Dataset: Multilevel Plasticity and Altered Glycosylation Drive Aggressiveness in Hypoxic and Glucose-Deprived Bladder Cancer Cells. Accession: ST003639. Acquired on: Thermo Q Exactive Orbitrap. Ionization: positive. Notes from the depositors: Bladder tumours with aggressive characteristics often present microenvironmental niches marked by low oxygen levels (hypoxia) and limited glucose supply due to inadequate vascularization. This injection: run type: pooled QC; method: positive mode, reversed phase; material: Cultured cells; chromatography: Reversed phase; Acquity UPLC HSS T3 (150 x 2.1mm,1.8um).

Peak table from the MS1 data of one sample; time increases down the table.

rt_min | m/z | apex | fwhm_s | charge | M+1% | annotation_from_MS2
2.00 | 89.5073 | 2.8e6 | 16 | - | - |
2.00 | 118.0653 | 2.1e6 | 5 | - | - | C8H8N+
2.00 | 119.0732 | 1.0e6 | 4 | - | - |
2.00 | 141.0101 | 4.5e5 | 4 | - | - |
2.04 | 123.0806 | 2.9e5 | 49 | - | - |
2.06 | 167.1066 | 6.2e5 | 28 | - | - |
2.08 | 225.1095 | 3.2e5 | 18 | - | - |
2.10 | 141.9586 | 6.5e6 | 15 | - | - |
2.10 | 102.0134 | 3.1e6 | 212 | 1 | 3 |
2.10 | 174.1852 | 1.2e6 | 10 | 1 | 10 |
2.10 | 180.1018 | 3.6e5 | 8 | - | - |
2.13 | 155.1066 | 4.3e5 | 28 | 1 | 12 |
2.17 | 246.1698 | 3.4e6 | 6 | 1 | 14 |
2.17 | 110.5221 | 3.4e5 | 18 | - | - |
2.19 | 130.1591 | 4.5e6 | 22 | 1 | 8 |
2.21 | 223.1539 | 3.1e5 | 6 | - | - |
2.23 | 511.4718 | 3.5e5 | 5 | - | - |
2.23 | 497.4562 | 3.3e5 | 5 | - | - |
2.25 | 183.1016 | 9.9e5 | 21 | 1 | 10 |
2.30 | 123.0405 | 1.6e6 | 39 | - | - |
2.32 | 122.0966 | 4.4e6 | 28 | 1 | 9 |
2.38 | 215.1253 | 4.8e5 | 9 | - | - |
2.40 | 303.0059 | 3.1e5 | 5 | - | - |
2.43 | 130.0080 | 8.4e5 | 232 | - | - |
2.43 | 211.1328 | 3.0e5 | 10 | - | - |
2.45 | 179.9902 | 3.1e5 | 219 | - | - |
2.49 | 111.9687 | 1.5e6 | 308 | - | - |
2.51 | 109.0227 | 3.5e5 | 12 | - | - |
2.53 | 240.1803 | 7.2e5 | 8 | - | - |
2.53 | 170.1175 | 4.0e5 | 5 | - | - |
2.53 | 198.0008 | 3.1e5 | 212 | - | - |
2.55 | 123.1170 | 8.3e5 | 10 | 1 | 11 |
2.55 | 110.5221 | 4.9e5 | 23 | - | - |
2.55 | 107.0859 | 4.8e5 | 106 | - | - |
2.58 | 79.0219 | 2.3e6 | 193 | - | - |
2.60 | 99.0142 | 4.3e5 | 76 | - | - |
2.70 | 211.1328 | 5.0e5 | 17 | - | - |
2.70 | 153.0909 | 3.2e5 | 49 | - | - |
2.75 | 89.5075 | 3.0e6 | 8 | - | - |
2.77 | 109.0227 | 4.4e5 | 19 | - | - |
2.85 | 165.0910 | 2.0e6 | 10 | 1 | 11 | C10H13O2+
2.85 | 143.0489 | 9.7e5 | 9 | - | - |
2.85 | 116.1072 | 6.2e5 | 18 | - | - |
2.85 | 267.0537 | 4.4e5 | 9 | - | - |
2.85 | 131.5412 | 3.9e5 | 9 | - | - |
2.87 | 137.0596 | 3.9e5 | 313 | - | - |
2.89 | 251.1850 | 8.4e5 | 9 | 1 | 14 |
2.89 | 273.1669 | 3.0e5 | 8 | - | - |
2.92 | 309.1263 | 3.8e5 | 5 | - | - |
2.92 | 246.9461 | 3.0e5 | 213 | - | - |
2.98 | 98.5125 | 6.2e6 | 256 | - | - |
2.98 | 110.5221 | 6.0e5 | 27 | - | - |
3.00 | 81.5212 | 2.6e6 | 86 | - | - |
3.00 | 109.0227 | 4.2e5 | 10 | - | - |
3.13 | 89.0715 | 1.3e6 | 453 | - | - |
3.15 | 284.0576 | 5.2e5 | 5 | - | - |
3.15 | 102.5359 | 3.5e5 | 36 | - | - |
3.15 | 217.1071 | 2.8e5 | 10 | - | - |
3.17 | 109.0227 | 4.5e5 | 8 | - | - |
3.19 | 143.0395 | 9.9e6 | 205 | 1 | 5 |
3.22 | 216.1957 | 1.1e6 | 6 | - | - | C12H26NO2+
3.24 | 158.0028 | 5.8e5 | 217 | - | - |
3.24 | 231.9707 | 5.0e5 | 201 | - | - |
3.24 | 163.1327 | 3.0e5 | 9 | - | - |
3.26 | 247.9430 | 1.1e6 | 201 | - | - |
3.30 | 136.0305 | 3.1e5 | 12 | - | - |
3.32 | 113.9639 | 1.9e7 | 134 | - | - |
3.32 | 219.9482 | 4.5e5 | 187 | - | - |
3.34 | 198.1488 | 3.8e5 | 6 | - | - |
3.39 | 81.5212 | 2.8e6 | 19 | - | - |
3.41 | 207.1590 | 3.1e5 | 6 | - | - |
3.43 | 110.5221 | 6.9e5 | 27 | - | - |
3.45 | 84.0814 | 4.3e6 | 67 | - | - |
3.45 | 169.9772 | 8.4e5 | 334 | - | - |
3.47 | 109.0227 | 5.0e5 | 23 | - | - |
3.51 | 183.0778 | 5.7e5 | 5 | - | - |
3.53 | 110.5220 | 6.8e5 | 8 | - | - |
3.56 | 97.5149 | 4.3e5 | 307 | - | - |
3.58 | 114.9672 | 4.8e5 | 288 | - | - |
3.58 | 130.1227 | 4.8e5 | 10 | - | - |
3.60 | 163.0752 | 5.0e5 | 12 | - | - |
3.62 | 89.5073 | 3.7e6 | 12 | - | - |
3.62 | 171.1491 | 6.1e5 | 21 | 1 | 10 |
3.66 | 113.9639 | 1.8e7 | 177 | - | - |
3.71 | 84.0814 | 4.5e6 | 20 | - | - |
3.81 | 114.9644 | 5.0e5 | 289 | - | - |
3.83 | 109.0227 | 5.4e5 | 22 | - | - |
3.86 | 212.1644 | 4.7e5 | 6 | - | - |
3.88 | 81.5212 | 2.9e6 | 29 | - | - |
3.90 | 89.5073 | 3.7e6 | 15 | - | - |
3.90 | 246.2425 | 7.0e5 | 6 | - | - |
3.90 | 203.9759 | 3.5e5 | 180 | - | - |
3.90 | 97.9692 | 3.3e5 | 271 | - | - |
3.92 | 125.9864 | 7.8e6 | 141 | - | - |
3.96 | 244.2057 | 1.2e6 | 8 | 1 | 16 |
4.00 | 81.5212 | 3.1e6 | 15 | - | - |
4.09 | 120.0238 | 3.0e6 | 65 | - | - |
4.17 | 91.0281 | 3.3e5 | 353 | - | - |
4.22 | 89.5075 | 3.4e6 | 8 | - | - |
4.28 | 109.0227 | 5.8e5 | 26 | - | - |
